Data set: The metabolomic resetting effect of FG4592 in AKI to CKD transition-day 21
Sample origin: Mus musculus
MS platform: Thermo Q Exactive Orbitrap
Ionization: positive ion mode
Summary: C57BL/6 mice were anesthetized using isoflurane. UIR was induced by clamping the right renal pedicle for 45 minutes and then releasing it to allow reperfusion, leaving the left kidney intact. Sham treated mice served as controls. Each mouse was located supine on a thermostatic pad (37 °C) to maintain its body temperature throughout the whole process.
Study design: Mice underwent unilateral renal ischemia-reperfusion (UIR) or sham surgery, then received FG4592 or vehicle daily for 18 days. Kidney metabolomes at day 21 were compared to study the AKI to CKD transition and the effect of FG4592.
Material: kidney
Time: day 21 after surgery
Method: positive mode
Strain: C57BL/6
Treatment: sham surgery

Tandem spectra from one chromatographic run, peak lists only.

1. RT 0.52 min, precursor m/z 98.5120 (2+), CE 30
mass/charge = 55.055; 62.137; 70.066; 71.050; 86.084; 86.742; 92.675; 94.650; 162.240; 169.214; 177.131; 192.424
Relative intensity = 94; 81; 91; 90; 74; 79; 100; 80; 81; 93; 78; 83

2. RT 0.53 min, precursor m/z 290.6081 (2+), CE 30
mass/charge = 62.061; 67.055; 79.055; 91.054; 119.086; 159.117; 212.958; 213.956; 382.171; 409.225; 433.105; 518.159; 519.156; 574.656
Relative intensity = 54; 52; 49; 76; 56; 53; 68; 100; 63; 51; 48; 59; 66; 52

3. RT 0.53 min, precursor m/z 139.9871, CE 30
mass/charge = 88.763; 92.675
Relative intensity = 61; 100

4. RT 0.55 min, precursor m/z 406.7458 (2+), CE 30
mass/charge = 69.284; 72.755; 86.097; 92.443; 95.697; 105.937; 144.467; 334.172; 335.167; 355.819; 478.331; 747.713; 779.524; 812.995
Relative intensity = 16; 16; 100; 20; 18; 19; 19; 21; 73; 21; 72; 22; 23; 24

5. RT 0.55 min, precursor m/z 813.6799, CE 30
mass/charge = 106.802; 114.969; 272.538; 343.301
Relative intensity = 91; 69; 100; 82

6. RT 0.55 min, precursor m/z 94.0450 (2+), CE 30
mass/charge = 59.522; 67.055; 68.527; 71.030; 71.530; 72.028; 78.037; 80.035; 80.535; 82.537; 91.055; 91.543; 100.025; 118.035
Relative intensity = 11; 4; 8; 100; 15; 6; 6; 44; 7; 20; 6; 5; 4; 4

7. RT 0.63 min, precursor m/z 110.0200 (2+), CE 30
mass/charge = 55.055; 68.050; 69.070; 77.999; 82.066; 87.004; 87.506; 88.004; 94.012; 96.010; 97.010; 98.512; 113.964; 131.974
Relative intensity = 5; 5; 11; 4; 7; 100; 6; 6; 4; 33; 13; 11; 25; 23

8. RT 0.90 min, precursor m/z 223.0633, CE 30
mass/charge = 57.071; 58.066; 93.070; 121.065; 149.023; 150.027; 155.975; 156.982; 159.969; 165.054; 167.034; 177.956; 200.972; 223.062
Relative intensity = 9; 3; 4; 4; 100; 4; 12; 6; 4; 9; 3; 9; 10; 4

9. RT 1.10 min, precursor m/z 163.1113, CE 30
mass/charge = 89.060; 116.053; 117.055; 118.065; 118.968; 119.975; 121.065; 131.085; 134.962; 136.075; 139.982; 145.065; 146.023; 163.111
Relative intensity = 43; 40; 45; 61; 68; 100; 93; 80; 64; 86; 89; 43; 53; 81

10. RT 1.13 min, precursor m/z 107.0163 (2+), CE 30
mass/charge = 60.045; 61.011; 62.991; 65.039; 78.968; 79.055; 80.050; 88.040; 91.055; 95.049; 105.070; 107.016; 109.065; 119.061
Relative intensity = 11; 3; 100; 2; 1; 19; 6; 1; 22; 2; 12; 18; 8; 4

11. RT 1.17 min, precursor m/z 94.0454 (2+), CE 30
mass/charge = 50.516; 59.522; 62.024; 68.527; 71.030; 71.530; 72.028; 78.037; 80.035; 80.535; 81.033; 82.537; 100.025; 118.035
Relative intensity = 2; 10; 3; 7; 100; 14; 6; 2; 45; 7; 3; 8; 4; 2

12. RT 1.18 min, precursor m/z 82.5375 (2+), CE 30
mass/charge = 58.999; 59.522; 60.022; 62.024; 68.527; 71.030; 71.530; 72.028; 80.035; 80.535; 81.033; 82.537; 100.025; 118.035
Relative intensity = 4; 31; 4; 3; 18; 100; 14; 8; 48; 7; 4; 6; 9; 4

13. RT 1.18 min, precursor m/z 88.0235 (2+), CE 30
mass/charge = 56.966; 58.505; 67.510; 70.013; 71.013; 72.081; 74.976; 76.516; 77.013; 79.018; 83.523; 85.521; 88.024; 90.526
Relative intensity = 100; 5; 32; 2; 6; 3; 2; 34; 2; 17; 2; 6; 18; 2

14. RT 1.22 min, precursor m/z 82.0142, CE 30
mass/charge = 56.966; 58.999; 60.022; 62.024; 69.027; 71.030; 77.009; 78.037; 80.035; 82.014
Relative intensity = 3; 4; 1; 3; 1; 100; 1; 2; 58; 2

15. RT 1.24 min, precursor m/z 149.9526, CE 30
mass/charge = 65.039; 68.983; 82.014; 86.993; 100.025; 105.004; 105.963; 110.009; 118.035; 121.028; 122.032; 127.087; 128.019; 146.030
Relative intensity = 5; 6; 9; 10; 30; 11; 6; 11; 13; 21; 3; 3; 100; 30

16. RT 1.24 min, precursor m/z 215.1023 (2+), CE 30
mass/charge = 74.024; 102.092; 127.112; 143.065; 152.070; 152.572; 160.584; 175.073; 175.575; 183.587; 349.139; 350.142; 366.165; 367.169
Relative intensity = 10; 43; 11; 10; 100; 20; 20; 48; 10; 18; 49; 10; 65; 12

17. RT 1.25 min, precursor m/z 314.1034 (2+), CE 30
mass/charge = 60.045; 62.061; 72.045; 81.034; 84.045; 85.029; 109.029; 124.016; 126.055; 127.039; 142.027; 144.065; 162.076; 163.080
Relative intensity = 4; 21; 5; 9; 4; 3; 16; 6; 6; 3; 6; 11; 100; 7

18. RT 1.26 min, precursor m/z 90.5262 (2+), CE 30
mass/charge = 56.966; 58.505; 61.029; 67.510; 70.066; 71.030; 72.081; 72.938; 73.085; 76.516; 79.018; 80.035; 85.521; 88.024
Relative intensity = 100; 3; 7; 26; 4; 12; 72; 4; 5; 43; 12; 7; 9; 20

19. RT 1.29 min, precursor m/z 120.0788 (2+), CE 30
mass/charge = 56.050; 58.066; 60.081; 74.024; 74.061; 84.960; 91.055; 102.092; 107.061; 120.081; 122.071; 134.071; 149.058; 167.069
Relative intensity = 30; 94; 100; 31; 51; 23; 30; 83; 52; 69; 65; 38; 21; 28

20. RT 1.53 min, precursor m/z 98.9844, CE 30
mass/charge = 58.029; 69.034; 98.984
Relative intensity = 1; 1; 100

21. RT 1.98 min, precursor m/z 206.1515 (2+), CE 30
mass/charge = 57.071; 58.074; 60.081; 84.081; 118.032; 141.074; 149.023; 150.027; 151.028; 159.085; 167.034; 187.080; 206.152; 241.154
Relative intensity = 48; 5; 3; 2; 3; 2; 100; 24; 1; 2; 2; 2; 38; 2

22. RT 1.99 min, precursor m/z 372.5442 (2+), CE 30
mass/charge = 84.081; 91.058; 97.029; 106.029; 123.055; 124.059; 136.062; 137.065; 176.995; 232.083; 285.009; 357.066; 410.027; 428.037
Relative intensity = 1; 6; 11; 1; 100; 5; 82; 2; 1; 2; 1; 1; 2; 4

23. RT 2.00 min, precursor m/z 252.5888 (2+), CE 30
mass/charge = 70.066; 97.029; 116.071; 136.062; 140.022; 162.022; 175.119; 188.037; 192.053; 216.032; 229.927; 234.043; 238.059; 255.085
Relative intensity = 63; 13; 11; 100; 11; 10; 9; 6; 10; 14; 13; 46; 7; 6

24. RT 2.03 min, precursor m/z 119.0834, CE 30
mass/charge = 55.055; 72.081; 73.085
Relative intensity = 8; 100; 8

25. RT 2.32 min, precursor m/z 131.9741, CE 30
mass/charge = 69.070; 72.938; 84.045; 85.048; 86.060; 86.097; 87.027; 87.044; 87.100; 90.055; 90.948; 108.958; 113.964; 131.974
Relative intensity = 4; 15; 3; 6; 3; 100; 4; 2; 2; 4; 8; 3; 9; 9

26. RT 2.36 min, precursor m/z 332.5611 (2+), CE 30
mass/charge = 57.071; 97.029; 106.029; 123.055; 124.059; 136.062; 137.066; 232.083; 268.891; 308.900; 348.070; 428.035
Relative intensity = 1; 15; 1; 100; 5; 79; 3; 5; 5; 5; 7; 1

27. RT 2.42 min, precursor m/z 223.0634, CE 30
mass/charge = 57.071; 58.066; 93.070; 121.065; 149.023; 150.027; 155.975; 156.983; 159.969; 165.054; 167.034; 177.956; 200.972; 223.063
Relative intensity = 9; 7; 4; 6; 100; 4; 8; 4; 5; 20; 5; 8; 10; 4

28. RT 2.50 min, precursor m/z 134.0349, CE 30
mass/charge = 61.011; 69.071; 70.074; 74.024; 85.029; 86.097; 87.027; 87.100; 88.022; 88.030; 88.040; 88.104; 107.086; 134.035
Relative intensity = 15; 3; 8; 3; 4; 33; 28; 100; 5; 3; 2; 4; 2; 2

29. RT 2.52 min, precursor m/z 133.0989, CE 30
mass/charge = 69.070; 86.097; 87.027; 87.100
Relative intensity = 8; 100; 2; 11

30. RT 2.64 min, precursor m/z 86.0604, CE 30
mass/charge = 56.050; 57.058; 58.066; 67.055; 69.034; 69.070; 70.074; 71.074; 86.060
Relative intensity = 5; 20; 8; 2; 2; 100; 2; 1; 17
